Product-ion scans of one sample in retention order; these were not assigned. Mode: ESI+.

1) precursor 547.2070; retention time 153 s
233.084|17
234.088|3
337.114|100
338.118|22
339.122|3

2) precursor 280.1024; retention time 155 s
92.052|37
95.063|5
108.047|60
109.050|5
110.063|5
122.074|8
123.082|4
124.090|100
125.093|8
156.016|51
186.039|13
204.050|59
205.052|5
213.120|19

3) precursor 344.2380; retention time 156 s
87.046|3
89.062|100
90.066|4
105.036|70
106.039|4
133.089|85
134.093|7
163.080|68
164.084|7
177.118|29
229.084|3
258.054|3
283.181|3
327.211|8

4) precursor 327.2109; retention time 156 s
89.062|100
90.067|4
105.036|3
116.072|3
133.089|46
134.094|3
163.078|3
177.117|10
183.118|6
197.015|3
197.057|3
215.029|5
239.152|6
325.171|14

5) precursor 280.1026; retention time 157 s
92.052|38
93.057|4
95.063|4
108.047|62
109.051|4
110.063|6
122.075|8
124.090|100
125.093|8
156.016|46
186.039|13
204.050|59
205.053|5
213.120|18

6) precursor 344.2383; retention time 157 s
87.047|4
89.062|86
90.068|3
95.051|3
105.036|100
106.041|8
107.075|6
133.090|70
163.080|79
164.085|11
177.117|16
183.084|3
283.184|3
327.211|7

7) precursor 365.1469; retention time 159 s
105.037|10
179.007|6
197.021|5
261.070|10
285.064|6
305.167|32
306.172|6
335.059|5
363.173|100
365.148|52

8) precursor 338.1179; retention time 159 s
85.032|25
105.036|42
136.079|28
215.025|26
217.077|24
233.079|20
338.118|100

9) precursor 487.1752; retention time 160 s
149.065|4
209.086|43
210.086|5
215.034|4
226.032|5
227.096|3
243.063|4
261.077|9
281.147|7
301.038|4
301.082|100
302.082|16
303.083|6
485.244|4

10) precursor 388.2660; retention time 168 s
87.047|3
89.063|95
90.067|5
107.073|7
131.076|2
133.090|100
134.093|3
177.118|28
221.146|5
283.184|4
327.214|5
371.240|18
372.238|4

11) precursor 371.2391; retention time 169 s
87.046|6
89.062|100
90.066|2
105.037|3
107.075|5
133.090|64
134.093|2
149.064|11
177.118|17
205.097|4
209.092|3

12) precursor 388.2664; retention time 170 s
87.048|3
89.062|100
90.065|3
105.036|2
107.074|2
133.090|86
134.093|4
137.102|3
177.119|25
178.122|2
221.144|5
239.160|2
327.212|2
371.240|10

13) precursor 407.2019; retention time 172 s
131.091|2
149.065|3
159.086|2
215.031|2
233.076|3
249.122|6
285.070|2
349.194|34
350.193|4
391.206|2
405.227|2
407.202|100

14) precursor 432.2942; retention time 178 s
87.047|6
89.062|94
90.065|4
107.073|3
133.090|100
134.094|7
177.118|32
178.122|3
221.146|5
231.064|3
327.213|2
371.240|4
415.267|16
416.270|3

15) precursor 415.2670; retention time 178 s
87.047|7
89.063|100
107.073|5
115.043|7
123.120|8
133.090|83
134.094|7
145.054|12
177.119|16
202.115|39
216.130|11
239.134|6
241.110|5
249.075|5

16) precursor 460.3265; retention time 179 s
89.062|27
133.091|62
177.119|22
213.049|14
229.083|15
231.061|50
247.094|24
249.074|66
287.089|30
305.101|100
415.266|26
440.189|10
458.195|11
460.323|14

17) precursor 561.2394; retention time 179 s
213.051|10
231.062|39
232.066|4
249.073|78
250.076|8
267.084|3
337.117|12
387.145|100
388.148|15
389.153|4
405.157|5

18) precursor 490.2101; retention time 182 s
133.104|9
145.105|15
157.106|18
159.122|25
171.126|8
183.123|14
197.141|8
199.156|18
253.204|100
254.207|26
271.215|42
272.217|12
351.176|9
353.260|8

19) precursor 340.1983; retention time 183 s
70.067|16
84.048|20
86.099|36
105.037|56
116.074|100
117.076|5
129.070|33
163.081|44
169.139|4
197.136|85
198.139|11
215.030|4
217.078|4
338.123|8

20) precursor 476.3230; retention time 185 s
87.047|5
89.063|71
107.074|3
131.075|3
133.090|100
134.094|8
177.118|46
221.146|7
233.084|4
265.148|3
267.166|16
415.268|4
459.295|17
460.298|4

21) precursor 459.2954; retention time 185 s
87.047|5
89.063|90
90.067|5
107.075|3
130.090|5
131.075|4
133.090|100
134.095|7
175.103|3
177.119|27
235.091|3
249.120|3
256.090|3
457.322|3

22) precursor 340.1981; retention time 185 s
70.069|13
84.047|13
86.099|24
105.038|64
106.040|7
116.075|100
117.077|6
129.070|16
163.081|65
164.085|4
181.058|6
197.136|58
217.081|5
338.121|12

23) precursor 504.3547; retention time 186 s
89.063|61
133.091|100
134.095|10
177.119|56
221.146|7
239.158|7
249.125|7
265.175|5
327.210|6
337.118|5
415.270|6
459.296|55
460.299|19
504.355|42

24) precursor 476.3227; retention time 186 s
87.047|6
89.063|89
90.067|5
107.074|3
131.075|4
133.090|100
134.094|8
177.118|31
178.122|4
216.132|4
221.147|7
265.154|3
459.296|15
460.296|3

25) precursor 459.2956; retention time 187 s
85.030|4
87.048|8
89.063|100
90.066|3
107.074|7
119.092|4
133.090|95
134.093|10
149.065|3
177.117|21
249.122|6
251.130|4
261.115|4
283.180|4

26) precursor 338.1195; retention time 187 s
70.068|19
84.047|26
86.099|26
93.072|6
116.075|100
117.079|8
129.072|7
164.080|7
181.053|10
197.135|44
219.104|9
277.204|14
323.205|7
338.121|22

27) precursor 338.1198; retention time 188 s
70.066|17
84.047|19
86.099|33
116.074|100
129.071|15
141.073|8
175.077|8
177.138|16
197.137|42
277.199|9
323.207|24
336.171|8
336.233|9
338.119|36

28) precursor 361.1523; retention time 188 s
105.037|38
163.081|48
199.129|17
200.101|17
213.109|15
227.125|20
228.100|12
241.106|11
255.121|44
273.133|100
274.136|13
283.117|25
301.128|45
333.155|9

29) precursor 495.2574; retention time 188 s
151.044|18
185.089|5
211.083|8
249.083|3
253.094|6
265.112|6
267.166|8
277.133|8
279.145|7
295.087|5
295.144|7
437.250|14
438.251|4
495.258|100

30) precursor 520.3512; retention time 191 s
87.047|5
89.063|60
90.066|3
131.076|4
133.091|100
134.094|8
175.103|5
177.119|40
178.123|4
221.147|8
337.118|4
459.296|3
503.324|18
504.331|5

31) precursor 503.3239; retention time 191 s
87.047|6
89.063|81
90.067|5
107.073|4
126.059|8
131.074|3
133.091|100
134.095|6
175.103|3
177.119|28
204.092|4
221.146|4
265.151|4
291.130|5

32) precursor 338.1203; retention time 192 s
105.037|28
105.072|24
116.076|39
147.087|21
149.018|21
181.047|20
259.027|23
338.124|100

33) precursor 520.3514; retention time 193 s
87.047|6
89.063|82
90.066|6
107.073|4
131.075|4
133.091|100
134.094|9
175.102|4
177.119|40
178.123|4
221.146|7
337.119|4
503.322|15
504.322|5

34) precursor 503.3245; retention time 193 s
87.046|6
89.062|100
90.067|7
133.091|99
134.093|10
177.119|21
233.086|5
261.121|8
265.114|9
267.164|5
291.133|6
295.166|8
500.214|12
501.234|5

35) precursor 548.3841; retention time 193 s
89.062|3
133.091|8
159.124|3
177.118|3
233.086|10
307.165|8
321.235|3
337.117|100
338.120|22
339.120|4
412.300|4
476.264|4
503.323|4
548.389|5

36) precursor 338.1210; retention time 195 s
105.037|37
129.074|28
149.068|54
157.106|40
163.083|29
243.102|30
247.095|36
249.119|42
338.122|100

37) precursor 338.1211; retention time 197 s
91.056|24
105.035|26
131.090|21
135.083|20
137.064|34
153.096|38
157.107|24
167.075|23
172.949|23
181.053|33
219.110|28
233.086|24
249.123|28
338.120|100

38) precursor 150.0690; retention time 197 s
77.041|23
91.058|5
95.053|44
103.059|4
105.039|100
106.041|12

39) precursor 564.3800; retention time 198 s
87.047|6
89.063|62
131.074|4
133.091|100
134.094|6
175.103|4
177.119|40
178.123|4
221.146|6
309.204|3
337.118|4
547.352|19
548.354|6
564.379|6

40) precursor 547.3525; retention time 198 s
87.048|9
89.063|98
133.091|100
134.095|9
177.119|29
233.087|16
285.142|11
333.232|12
337.117|99
337.267|10
338.120|21
412.299|9
458.253|8
476.266|8

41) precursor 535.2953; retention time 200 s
109.105|23
119.090|10
133.106|13
135.122|39
137.100|8
147.053|9
151.154|12
175.155|29
193.167|56
194.170|7
211.177|100
212.180|18
267.166|26
337.117|11

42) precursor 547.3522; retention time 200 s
89.062|6
99.047|9
126.027|5
133.089|7
159.124|5
177.121|6
233.088|15
267.169|19
305.150|6
307.160|11
319.116|6
333.237|9
337.117|100
338.119|30

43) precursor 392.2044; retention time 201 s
107.090|12
133.069|53
157.071|61
158.074|8
159.087|100
160.090|11
183.087|8
197.102|15
199.119|8
211.120|7
253.168|96
254.172|21
260.160|15
271.180|26

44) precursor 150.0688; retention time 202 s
77.041|24
93.040|2
94.043|4
95.053|30
105.038|100
106.044|6
111.049|3
121.034|21

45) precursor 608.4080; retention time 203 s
87.048|5
89.063|58
131.075|5
133.091|100
134.095|6
175.104|5
177.119|41
221.147|10
267.167|38
268.171|4
365.154|5
591.381|23
592.383|6
608.408|9

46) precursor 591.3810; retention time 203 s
87.047|8
89.063|69
107.072|3
126.027|3
131.075|4
133.091|100
134.095|7
177.119|36
221.147|5
267.166|7
275.100|14
337.119|6
365.148|3
591.377|3

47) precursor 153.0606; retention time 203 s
65.041|10
91.057|6
94.045|15
105.046|5
107.051|6
111.048|15
121.035|100
122.037|9

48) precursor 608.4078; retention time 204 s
87.048|5
89.063|36
103.042|8
133.091|48
177.120|19
267.167|100
268.170|21
285.142|7
291.135|10
293.146|8
337.118|9
349.176|7
365.152|18
591.381|8

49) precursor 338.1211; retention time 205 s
87.046|38
93.074|33
99.049|33
119.090|28
123.087|36
153.098|30
163.080|29
190.962|40
223.096|38
227.073|28
245.079|39
263.092|48
319.121|31
338.121|100

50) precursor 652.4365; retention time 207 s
87.047|7
89.063|55
90.067|4
131.075|6
133.091|100
134.094|7
175.103|6
177.119|44
221.147|10
337.118|90
338.122|16
635.410|23
636.413|6
652.437|13

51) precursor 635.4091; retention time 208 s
87.048|7
89.063|78
107.074|5
131.075|6
133.091|100
134.095|6
175.104|8
177.119|38
221.147|5
291.132|7
307.166|5
321.145|18
323.162|9
337.119|12

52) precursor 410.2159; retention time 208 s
80.052|44
133.107|31
145.107|31
147.123|41
157.108|56
158.112|18
159.124|39
213.174|19
253.204|74
294.233|22
312.244|100
313.248|23
330.256|38
410.216|80

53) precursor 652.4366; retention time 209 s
89.063|10
133.091|14
177.119|6
307.165|3
337.119|100
338.121|19
339.125|3
635.414|3

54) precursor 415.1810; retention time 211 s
171.040|2
173.068|2
189.051|4
209.057|6
217.096|2
227.069|32
228.071|3
245.080|92
246.084|10
263.092|100
264.096|11
265.094|2
281.102|8
415.182|8

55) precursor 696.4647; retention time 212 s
87.048|6
89.063|48
131.075|6
133.091|100
134.094|9
175.104|7
177.120|45
178.123|4
221.147|10
265.175|5
549.181|6
679.439|27
680.443|8
696.466|19

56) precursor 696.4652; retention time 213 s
87.047|5
89.063|46
131.075|6
133.091|100
134.094|8
175.103|6
177.119|40
178.122|4
221.148|14
309.203|4
511.243|6
679.439|20
680.440|7
696.466|18

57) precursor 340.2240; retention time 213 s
73.030|12
89.063|30
95.052|7
105.038|87
123.086|7
125.063|7
131.090|7
133.091|15
163.083|100
164.086|8
181.055|10
245.081|7
267.167|22
338.122|26

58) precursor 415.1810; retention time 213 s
145.107|3
157.108|4
159.122|4
161.139|3
171.039|3
189.051|6
227.068|27
245.079|83
246.082|9
263.090|100
264.093|11
281.100|7
281.236|3
415.180|4

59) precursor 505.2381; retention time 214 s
91.057|16
162.061|96
163.065|11
164.078|10
179.089|30
190.094|11
207.121|24
208.124|4
265.151|18
294.160|57
295.163|12
311.188|100
312.190|25
505.239|9

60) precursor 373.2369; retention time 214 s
89.064|38
95.089|23
109.105|96
119.091|20
133.091|42
133.105|37
135.122|100
137.101|49
149.066|54
151.155|26
175.154|38
193.168|93
211.178|64
233.165|44

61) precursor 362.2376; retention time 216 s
58.044|8
73.032|35
80.059|14
87.047|15
89.063|100
102.072|27
105.038|50
107.053|23
124.086|7
133.091|56
163.082|44
164.086|9
177.121|15
273.133|8

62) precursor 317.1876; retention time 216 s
105.038|17
105.074|2
107.053|100
108.057|7
121.070|2
133.070|24
134.074|2
145.071|7
147.086|12
149.066|41
150.070|4
161.104|3
187.119|8

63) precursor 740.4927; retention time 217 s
87.047|9
89.063|53
131.077|7
133.091|100
134.095|7
175.104|9
177.119|55
221.146|10
268.109|19
417.193|7
498.220|24
498.725|12
723.468|24
740.495|20

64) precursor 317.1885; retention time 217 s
105.038|34
105.074|2
106.042|3
107.053|100
108.057|6
121.070|3
133.070|26
145.070|6
147.086|9
149.066|91
150.069|9
161.103|3
187.119|7

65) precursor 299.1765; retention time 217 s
99.050|4
105.075|4
107.054|100
108.058|6
119.091|3
123.087|4
131.055|8
133.071|15
145.070|4
147.086|6
149.066|14
187.120|5
209.124|8
231.103|4

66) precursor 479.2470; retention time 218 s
107.053|100
108.056|7
121.070|6
133.070|30
134.073|3
145.071|5
147.086|16
149.066|6
161.102|7
173.067|4
187.119|29
188.123|4
281.164|18
282.170|4

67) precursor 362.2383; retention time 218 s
105.037|81
163.082|100
199.129|9
200.102|12
213.111|13
227.124|14
241.107|13
251.213|9
255.124|31
273.135|94
274.139|15
283.118|28
301.132|25
302.135|11

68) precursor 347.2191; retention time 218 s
105.038|11
107.051|6
121.068|8
125.065|7
131.091|6
133.104|9
143.090|7
145.108|6
147.086|6
189.138|9
209.127|11
269.203|8
293.201|8
347.218|100

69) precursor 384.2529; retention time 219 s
58.044|7
73.032|45
80.057|10
87.048|11
89.063|100
90.068|6
102.073|16
107.074|7
111.078|6
124.085|16
133.092|73
149.070|5
177.120|17
382.248|5

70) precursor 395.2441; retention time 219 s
73.033|11
80.058|8
87.048|11
89.063|100
102.073|14
107.078|5
124.087|12
131.076|7
133.091|75
144.082|8
177.119|38
199.102|4
204.112|6
221.146|5

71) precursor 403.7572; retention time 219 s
89.063|87
133.092|100
174.082|18
177.119|43
196.095|27
207.064|34
218.109|28
233.081|24
240.126|22
251.091|42
262.137|19
277.109|33
381.212|43
381.717|18

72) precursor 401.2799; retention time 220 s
89.063|100
133.091|91
174.080|26
177.118|47
207.061|30
218.108|25
233.080|34
240.121|31
251.093|45
262.137|20
277.107|39
321.137|17
381.212|50
381.720|21

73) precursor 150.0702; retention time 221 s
77.042|19
95.053|26
105.039|100
106.043|8

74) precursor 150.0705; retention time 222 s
77.042|22
95.054|29
96.057|2
105.040|100
106.043|8

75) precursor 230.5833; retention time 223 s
77.043|8
95.054|10
105.039|100
106.043|10
149.067|51
150.070|7
160.999|10
163.035|5
179.010|25
181.048|3
197.022|47
198.025|4
215.033|65
216.038|6

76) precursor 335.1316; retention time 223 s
105.039|91
145.025|9
149.067|20
160.999|9
163.036|21
179.011|22
181.047|15
197.022|37
207.064|15
215.033|63
225.076|10
230.082|100
267.067|34
285.079|54

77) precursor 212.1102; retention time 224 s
77.042|7
95.054|10
105.039|100
106.042|10
149.067|48
150.071|6

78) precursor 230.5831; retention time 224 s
77.042|7
95.054|12
105.039|100
106.042|10
149.067|51
150.071|6
160.999|14
163.036|5
179.010|29
181.048|4
197.022|51
198.026|4
215.033|77
216.036|6

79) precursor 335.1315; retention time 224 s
105.038|95
106.041|8
145.024|9
149.067|23
163.036|21
179.010|22
181.047|15
197.022|39
207.064|14
215.033|67
225.076|11
230.082|100
267.067|33
285.079|59

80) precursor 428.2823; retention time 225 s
58.045|5
73.032|37
80.058|19
87.048|13
89.063|100
102.072|31
105.038|9
111.078|12
124.087|16
133.092|85
134.095|5
146.101|8
177.120|21
233.092|12

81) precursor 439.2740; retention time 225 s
73.032|5
80.059|4
87.047|3
89.064|35
102.072|7
105.038|2
124.087|5
133.092|41
144.084|4
177.121|17
221.150|3
231.109|2
233.090|100
234.094|3

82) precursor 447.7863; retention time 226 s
89.064|84
124.086|16
133.092|100
144.084|21
177.120|51
196.095|17
218.110|13
233.087|26
235.096|19
240.123|13
251.092|27
262.137|14
277.110|23
425.242|20

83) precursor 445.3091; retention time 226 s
89.064|6
133.092|9
177.121|4
233.089|100
234.092|13
235.096|2
251.092|3
425.246|2

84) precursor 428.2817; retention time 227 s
58.044|12
73.033|27
80.058|17
87.050|17
89.064|100
102.072|26
105.038|14
107.090|12
111.081|11
124.086|29
133.092|72
147.124|10
177.121|16
233.089|23

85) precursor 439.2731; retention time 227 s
73.031|4
80.057|3
89.063|36
102.072|3
124.086|5
133.091|33
149.066|3
177.120|11
231.106|5
233.089|100
234.092|3
299.217|6
301.102|3
437.269|11

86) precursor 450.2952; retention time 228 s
73.031|27
80.058|14
87.047|9
89.063|100
90.068|6
102.072|20
111.080|6
124.086|20
133.092|72
146.101|8
177.120|19
233.086|7
311.212|6
447.256|5

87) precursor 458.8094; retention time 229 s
73.030|9
80.059|11
87.048|10
89.064|96
102.072|17
124.085|14
133.092|100
144.082|9
155.106|6
166.099|5
177.120|40
221.149|11
233.089|17
251.173|7

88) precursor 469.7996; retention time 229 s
89.063|77
102.073|26
124.086|14
133.092|100
144.084|22
177.121|48
221.149|18
233.085|13
261.121|21
277.109|16
353.262|34
355.277|17
371.274|16
447.255|19

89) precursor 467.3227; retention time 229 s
89.063|99
102.071|21
131.090|18
133.092|100
144.083|21
177.120|67
221.150|18
277.109|16
335.253|16
341.263|16
353.262|37
354.267|17
371.277|20
447.257|20

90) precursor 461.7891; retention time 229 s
80.059|19
87.048|16
89.063|100
90.066|10
102.072|35
126.028|17
133.092|89
134.096|10
144.080|9
155.105|9
177.120|37
221.149|10
233.087|29
251.174|12

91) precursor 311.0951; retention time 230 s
92.053|18
105.038|4
108.049|34
149.066|9
154.068|10
155.076|8
156.019|41
156.084|100
157.087|5
173.067|7
218.033|8
230.090|4
245.115|14
311.096|22

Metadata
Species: Homo sapiens
Mass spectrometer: maXis
Preparation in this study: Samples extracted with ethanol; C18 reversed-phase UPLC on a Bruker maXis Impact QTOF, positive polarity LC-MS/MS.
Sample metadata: material: feces; clinical group: healthy late preterm infant; method: C18 RP-UPLC maXis Impact positive mode
MassIVE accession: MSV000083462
